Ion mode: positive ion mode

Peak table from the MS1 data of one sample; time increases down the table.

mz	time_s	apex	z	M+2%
131.049	114	2.0e4	-	-
188.068	114	1.3e4	1	-
453.066	114	9.2e3	1	-
263.068	114	8.4e3	-	-
286.574	114	8.3e3	-	-
654.094	114	7.7e3	1	-
245.061	114	7.7e3	-	-
518.212	114	5.2e3	1	28
564.152	114	5.0e3	2	-
254.161	114	4.8e3	-	-
107.050	114	4.8e3	-	-
470.624	114	4.6e3	-	-
380.097	114	4.2e3	2	-
506.554	114	4.0e3	-	-
120.879	114	2.3e4	-	-
77.038	114	2.2e4	1	-
267.029	114	1.7e4	-	-
204.034	114	1.7e4	-	-
534.191	114	1.7e4	-	-
302.001	114	1.4e4	1	-
234.059	114	1.2e4	-	-
117.057	114	1.2e4	-	-
333.990	114	1.1e4	-	-
391.093	114	1.0e4	1	-
388.086	114	8.3e3	2	-
467.078	114	7.2e3	-	-
556.165	114	5.8e3	2	-
210.052	114	5.1e3	-	-
105.066	114	4.6e3	-	-
487.037	114	3.7e3	-	-
247.128	115	1.6e4	-	-
550.121	115	5.5e3	-	-
281.113	115	4.7e3	-	-
550.113	115	5.7e3	-	-
491.585	115	5.1e3	2	-
439.600	115	4.8e3	-	-
294.538	115	4.1e3	-	-
387.232	115	3.9e3	-	-
573.142	116	1.4e4	-	-
589.138	116	1.2e4	1	-
